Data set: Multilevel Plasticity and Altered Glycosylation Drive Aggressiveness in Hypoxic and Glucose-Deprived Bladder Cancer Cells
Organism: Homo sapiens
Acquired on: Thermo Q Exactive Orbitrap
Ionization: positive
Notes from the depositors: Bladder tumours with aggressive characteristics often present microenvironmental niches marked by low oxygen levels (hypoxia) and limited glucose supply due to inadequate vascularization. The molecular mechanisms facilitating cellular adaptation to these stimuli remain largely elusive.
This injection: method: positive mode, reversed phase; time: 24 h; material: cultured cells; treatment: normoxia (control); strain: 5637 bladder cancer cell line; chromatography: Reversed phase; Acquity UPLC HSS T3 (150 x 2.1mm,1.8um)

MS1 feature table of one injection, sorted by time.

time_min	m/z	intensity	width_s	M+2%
8.47	354.285	4.5e4	20	-
8.49	286.238	1.1e5	7	-
8.51	510.355	8.3e4	8	-
8.53	127.075	1.1e5	73	-
8.53	261.242	5.4e4	11	-
8.53	206.100	5.2e4	5	-
8.53	103.956	4.8e4	19	-
8.53	512.519	3.8e4	12	-
8.56	508.377	9.8e4	9	-
8.56	202.013	6.1e4	48	-
8.58	195.174	6.4e4	74	-
8.58	768.588	5.8e4	11	-
8.58	177.102	5.2e4	20	-
8.58	812.612	4.8e4	12	-
8.58	155.118	4.2e4	12	-
8.60	239.070	3.1e5	7	-
8.60	397.096	3.0e5	5	-
8.60	132.081	1.9e5	13	-
8.60	302.070	1.9e5	5	-
8.60	149.016	7.2e4	17	-
8.60	165.127	7.0e4	8	-
8.60	134.060	5.4e4	9	-
8.62	143.107	3.3e5	8	-
8.62	259.190	2.1e5	8	-
8.62	412.248	1.9e5	8	-
8.62	369.225	1.8e5	5	-
8.62	506.360	1.0e5	20	-
8.64	169.046	2.2e5	123	-
8.64	188.143	7.4e4	115	-
8.64	298.274	5.7e4	8	-
8.64	114.096	4.9e4	16	-
8.64	174.136	4.4e4	17	-
8.67	147.092	5.9e4	25	-
8.69	251.200	1.1e5	5	-
8.69	191.179	5.2e4	5	-
8.69	495.476	4.2e4	13	-
8.71	291.229	1.4e5	4	-
8.71	135.981	1.4e5	8	-
8.71	271.188	7.1e4	36	-
8.73	178.159	6.9e4	42	-
8.75	155.529	3.2e5	8	-
8.75	324.217	3.0e5	29	-
8.75	149.002	2.5e5	8	-
8.75	147.540	2.4e5	9	-
8.75	136.016	1.4e5	57	-
8.75	431.098	1.4e5	9	-
8.75	230.030	8.7e4	6	-
8.75	447.347	7.7e4	188	-
8.75	498.460	5.6e4	10	-
8.75	186.185	5.4e4	22	-
8.78	343.096	3.6e5	9	-
8.78	378.087	3.4e5	8	-
8.78	246.007	3.3e5	6	-
8.78	347.134	3.0e5	9	-
8.78	305.620	3.0e5	6	-
8.78	134.060	2.7e5	9	-
8.78	342.167	2.6e5	10	-
8.78	625.284	1.6e5	5	-
8.78	326.133	1.6e5	5	-
8.78	287.034	1.5e5	8	-
8.78	419.113	1.5e5	8	-
8.78	284.166	1.5e5	21	-
8.78	327.119	1.3e5	8	-
8.78	744.551	1.2e5	97	-
8.78	260.982	1.1e5	5	-
8.78	144.021	1.1e5	8	-
8.78	271.056	1.1e5	8	-
8.78	352.247	9.2e4	32	-
8.78	718.536	5.8e4	42	-
8.80	658.252	2.8e5	6	-
8.80	444.696	2.7e5	5	-
8.80	192.094	2.4e5	9	-
8.80	207.571	2.3e5	6	-
8.80	310.656	2.0e5	5	-
8.80	733.556	1.8e5	144	-
8.80	388.160	1.6e5	8	-
8.80	163.016	1.0e5	6	-
8.80	172.052	1.0e5	8	-
8.80	209.081	8.0e4	5	-
8.82	279.279	3.8e5	8	-
8.82	482.324	2.5e5	6	-
8.82	421.128	1.6e5	10	-
8.82	280.039	1.2e5	8	-
8.82	164.063	1.1e5	6	-
8.82	192.596	1.0e5	4	-
8.82	679.508	9.8e4	110	-
8.82	301.000	8.3e4	9	-
8.82	538.845	8.2e4	9	-
8.82	562.318	8.1e4	12	-
8.82	191.070	6.8e4	9	-
8.84	273.185	3.1e5	7	-
8.84	279.287	2.6e5	9	-
8.84	205.094	1.3e5	8	-
8.84	136.038	1.0e5	21	-
8.84	136.005	9.8e4	14	-
8.84	136.031	8.3e4	43	-
8.86	768.586	5.2e4	11	-
8.86	174.067	5.0e4	9	-
8.88	240.180	9.0e4	326	-
8.88	141.983	7.7e4	32	-
8.88	720.552	4.8e4	7	-
8.91	90.092	8.2e4	94	-
8.91	110.020	7.0e4	15	-
8.91	156.984	6.7e4	20	-
8.91	86.061	6.2e4	70	-
8.91	124.076	6.2e4	42	-
8.93	524.371	2.3e5	7	-
8.93	142.976	8.2e4	25	-
8.93	279.231	7.5e4	29	-
8.93	135.102	5.2e4	16	-
8.93	195.138	5.2e4	69	-
8.95	225.029	7.2e4	20	-
8.95	198.978	6.8e4	17	-
8.95	103.095	5.3e4	103	-
8.95	227.200	5.1e4	24	-
8.95	265.216	4.7e4	9	-
8.95	812.612	4.7e4	13	-
8.95	171.006	4.3e4	9	-
8.97	307.226	3.1e5	7	-
8.97	324.253	3.0e5	7	-
8.97	184.003	2.7e5	29	-
8.97	99.532	1.2e5	25	-
8.97	168.025	7.1e4	17	-
8.97	137.998	6.2e4	17	-
8.97	221.154	5.7e4	36	-
8.97	87.045	5.4e4	62	-
8.97	498.459	5.3e4	12	-
8.97	168.138	5.2e4	65	-
8.97	141.051	4.0e4	11	-
8.99	319.152	6.4e4	28	-
8.99	207.174	5.4e4	62	-
8.99	114.124	5.0e4	51	-
8.99	114.096	4.5e4	12	-
9.02	305.268	3.8e5	11	-
9.02	283.224	3.3e5	8	-
9.02	278.269	2.7e5	8	-
9.02	107.071	1.5e5	16	-
9.02	327.250	7.6e4	8	-
9.02	413.266	6.0e4	77	-
9.04	149.018	1.3e5	24	-
9.04	237.185	5.2e4	56	-
9.04	151.075	4.6e4	36	-
9.04	538.163	4.6e4	23	-
9.04	188.958	4.4e4	19	-
9.04	259.190	3.8e4	9	-
9.06	273.206	2.0e5	7	-
9.06	157.083	9.5e4	84	-
9.06	157.105	7.6e4	85	-
9.06	164.126	7.1e4	66	-
9.06	279.033	7.0e4	15	-
9.06	197.154	5.5e4	70	-
9.06	424.363	5.3e4	20	-
9.06	468.389	4.9e4	20	-
9.06	83.086	4.3e4	15	-
9.08	228.232	2.8e5	7	-
9.08	336.310	1.3e5	12	-
9.08	504.306	8.5e4	5	-
9.08	174.089	3.9e4	12	-
9.10	319.284	6.2e4	11	-
9.10	101.080	5.4e4	46	-
9.10	81.054	4.5e4	12	-
9.10	199.130	4.4e4	5	-
9.10	253.180	4.0e4	19	-
9.13	436.355	2.3e5	15	-
9.13	275.258	6.6e4	20	-
9.13	380.337	6.5e4	8	-
9.15	378.264	1.7e5	33	-
9.15	174.120	4.0e4	11	-
9.17	114.059	5.0e4	77	-
9.17	206.118	4.8e4	49	-
9.19	458.348	9.8e4	5	-
9.19	502.374	6.8e4	8	-
9.19	136.005	6.7e4	39	-
9.19	466.441	4.7e4	15	-
9.22	326.269	1.7e5	8	-
9.22	370.295	1.5e5	8	-
9.22	205.195	1.4e5	8	-
9.22	546.353	1.4e5	7	-
9.22	183.102	1.1e5	78	-
9.22	414.321	1.0e5	8	-
9.22	369.125	8.3e4	11	-
9.22	718.536	5.4e4	49	-
9.22	195.102	4.9e4	19	-
9.24	172.133	2.2e5	7	-
9.24	299.258	1.4e5	13	-
9.24	331.224	8.8e4	7	-
9.24	137.096	6.9e4	82	-
9.24	149.132	4.8e4	32	-
9.24	95.086	4.0e4	7	-
9.26	135.979	1.3e5	18	-
9.26	148.975	1.0e5	16	-
9.26	279.284	4.7e4	22	-
9.26	200.201	4.4e4	20	-
9.26	165.114	3.8e4	22	-
9.28	265.216	4.6e4	22	-
9.28	247.206	4.5e4	23	-
9.28	160.079	4.4e4	17	-
9.31	537.166	7.6e4	119	-
9.31	588.549	4.6e4	13	-
9.31	155.118	4.2e4	11	-
9.31	582.527	4.2e4	19	-
9.31	206.100	3.9e4	22	-
9.31	380.337	3.8e4	7	-
9.33	291.231	1.1e5	12	-
9.33	136.017	1.1e5	54	-
9.33	138.091	7.1e4	239	-
9.33	185.115	6.1e4	80	-
9.33	190.122	4.0e4	22	-
9.35	174.066	4.5e4	26	-
9.35	174.120	4.3e4	22	-
9.37	322.274	9.7e4	5	-
9.37	305.247	8.2e4	28	-
9.37	419.316	7.5e4	5	-
9.42	211.133	5.2e4	61	-
9.42	336.326	4.7e4	5	-
9.42	121.966	4.0e4	23	-
9.44	732.552	2.9e5	160	-
9.44	512.415	5.3e4	7	-
9.46	149.033	4.6e4	11	-
9.49	172.115	2.1e5	9	-
9.49	383.070	1.3e5	8	-
9.49	424.097	7.9e4	8	-
9.49	385.068	7.4e4	5	-
9.49	529.501	4.7e4	23	-
9.49	702.536	4.4e4	14	-
9.49	354.285	3.7e4	15	-
9.51	425.214	2.0e5	5	-
9.51	644.493	1.1e5	5	-
9.51	550.387	1.1e5	9	-
9.51	116.053	9.6e4	285	-
9.51	329.159	7.9e4	5	-
9.51	704.574	6.3e4	55	-
9.51	193.143	5.3e4	76	-
9.51	538.162	4.6e4	37	-
9.53	678.505	2.3e5	117	-
9.53	759.571	1.5e5	150	-
9.53	117.091	6.2e4	85	-
9.53	211.169	5.5e4	69	-
9.55	293.247	2.7e5	14	-
9.55	600.467	1.3e5	7	-
9.55	174.189	5.2e4	27	-
9.55	132.077	3.7e4	20	-
9.58	336.326	2.3e5	8	-
9.58	289.237	1.6e5	5	-
9.58	147.080	4.0e4	8	-
9.60	228.232	3.0e5	8	-
9.60	556.441	2.2e5	5	-
9.60	171.138	1.7e5	9	-
9.60	530.347	1.6e5	5	-
9.60	584.394	1.2e5	5	-
9.60	281.247	4.8e4	45	-
9.62	512.415	2.8e5	7	-
9.62	148.975	7.7e4	64	-
9.62	537.523	4.0e4	14	-
9.64	468.389	3.2e5	7	-
9.64	675.542	2.7e5	50	-
9.64	526.431	1.9e5	52	-
9.64	570.457	1.4e5	43	-
9.67	199.169	2.6e5	8	-
9.67	111.117	1.9e5	8	-
9.67	304.248	1.2e5	5	-
9.67	287.221	9.1e4	20	-
9.67	736.574	4.1e4	8	-
9.69	292.284	3.6e5	5	-
9.69	424.363	3.5e5	7	-
9.69	380.337	3.4e5	7	-
9.69	319.284	3.2e5	7	-
9.69	297.240	2.5e5	11	-
9.69	482.405	2.3e5	45	-
9.69	438.379	2.1e5	42	-
9.69	363.310	1.2e5	5	-
9.69	377.326	5.7e4	28	-
9.71	350.326	1.5e5	41	-
9.71	590.565	5.1e4	38	-
9.73	394.353	1.7e5	41	-
9.73	289.273	9.7e4	31	-
9.73	175.081	5.2e4	86	-
9.73	174.089	4.7e4	14	-
9.73	311.256	4.6e4	15	-
9.73	114.096	4.2e4	26	-
9.76	306.300	7.0e4	26	-
9.76	127.076	6.8e4	30	-
9.76	85.065	3.5e4	8	-
9.78	307.190	5.8e4	7	-
9.78	798.537	4.2e4	46	-
9.80	352.306	7.3e4	12	-
9.80	135.102	4.7e4	5	-
9.80	132.077	3.8e4	14	-
9.80	185.154	3.7e4	7	-
9.83	705.588	2.2e5	72	-
9.83	147.080	4.2e4	5	-
9.85	789.616	9.7e4	121	-
9.85	285.242	6.8e4	23	-
9.85	255.232	4.7e4	15	-
9.85	525.523	4.1e4	14	-
9.87	508.376	3.4e5	14	-
9.87	363.172	3.1e5	5	-
9.87	429.261	1.9e5	5	-
9.87	161.107	7.1e4	93	-
9.87	174.120	4.3e4	15	-
9.89	352.321	3.3e5	8	-
9.89	215.125	1.8e5	77	-
9.89	510.392	1.8e5	16	-
9.89	706.593	1.0e5	72	-
9.89	124.076	4.4e4	20	-
9.92	81.054	3.8e4	16	-
9.94	326.305	8.4e4	8	-
9.94	439.382	5.4e4	38	-
9.94	193.159	5.0e4	78	-
9.94	395.356	3.8e4	7	-
9.96	734.567	3.7e5	93	-
9.96	758.567	3.1e5	156	-
9.96	788.611	2.6e5	130	-
9.96	784.583	2.3e5	126	-
9.96	463.130	2.1e5	4	-
9.96	283.263	8.8e4	46	-
9.96	792.587	8.6e4	138	-
9.96	658.508	7.7e4	49	-
9.96	783.568	7.5e4	96	-
9.96	716.556	7.1e4	153	-
9.96	181.122	7.1e4	86	-
9.96	136.038	6.7e4	10	-
9.96	249.185	4.3e4	8	-
9.98	514.483	8.7e4	101	-
9.98	498.460	5.8e4	20	-
9.98	177.102	5.7e4	96	-
10.01	211.133	3.5e4	7	-
10.03	746.603	2.3e5	88	-
10.03	744.588	1.3e5	119	-
10.03	84.509	1.2e5	81	-
10.03	720.552	9.4e4	76	-
10.03	720.586	8.7e4	113	-
10.03	174.089	7.9e4	67	-
10.03	84.508	7.7e4	88	-
10.03	834.598	7.0e4	76	-
10.03	812.612	6.6e4	92	-
10.03	769.591	5.9e4	54	-
10.03	84.620	5.0e4	58	-
10.03	692.557	4.6e4	52	-
10.05	614.482	1.0e5	43	-
10.05	214.126	6.0e4	112	-
10.07	719.576	8.6e4	141	-
10.07	795.606	5.4e4	62	-
10.07	207.159	5.2e4	80	-
10.10	273.167	1.8e5	97	-
10.10	301.237	1.6e5	18	-
10.10	245.136	1.2e5	64	-
10.10	415.042	7.5e4	9	-
10.10	353.120	5.6e4	8	-
10.10	736.574	4.1e4	18	-
10.10	295.263	4.0e4	12	-
10.10	102.101	3.8e4	11	-
10.12	216.159	1.7e5	7	-
10.12	198.149	1.3e5	7	-
10.12	183.138	7.2e4	15	-
10.12	174.092	6.8e4	22	-
10.12	229.199	5.7e4	49	-
10.12	180.138	4.6e4	8	-
10.12	836.612	4.4e4	58	-
10.12	748.577	4.2e4	43	-
10.14	781.555	7.8e4	88	-
10.14	189.110	4.9e4	31	-
10.14	721.555	3.7e4	24	-
10.16	562.534	9.4e4	144	-
10.19	701.557	3.2e5	45	-
10.19	774.598	1.1e5	84	-
10.21	780.551	1.6e5	61	-
10.21	86.061	4.7e4	11	-
10.23	576.549	8.2e4	115	-
10.23	807.570	6.0e4	61	-
10.23	773.586	4.8e4	9	-
10.26	763.592	8.4e4	72	-
10.26	512.519	7.6e4	169	-
10.26	588.549	5.0e4	20	-
10.26	775.602	4.8e4	47	-
10.28	524.519	1.2e5	176	-
10.28	486.504	8.5e4	182	-
10.28	590.565	5.0e4	30	-
10.28	261.242	4.9e4	20	-
10.30	136.015	2.8e5	36	-
10.30	531.274	2.4e5	5	-
10.30	496.488	2.0e5	198	-
10.30	536.519	1.4e5	145	-
10.30	538.534	1.1e5	140	-
10.30	552.550	1.1e5	124	-
10.30	184.073	7.0e4	81	-
10.30	574.534	5.8e4	99	-
10.30	328.284	5.1e4	7	-
10.30	354.285	4.1e4	24	-
10.32	508.488	1.8e5	215	-
10.32	498.503	1.4e5	177	-
10.32	550.534	1.2e5	136	-
10.32	564.549	1.0e5	139	-
10.32	526.534	8.2e4	101	-
10.32	523.507	6.3e4	100	-
10.32	521.491	5.9e4	111	-
10.32	121.966	5.2e4	31	-
10.32	200.201	4.7e4	9	-
10.35	510.503	1.7e5	186	-
10.35	578.565	6.3e4	104	-
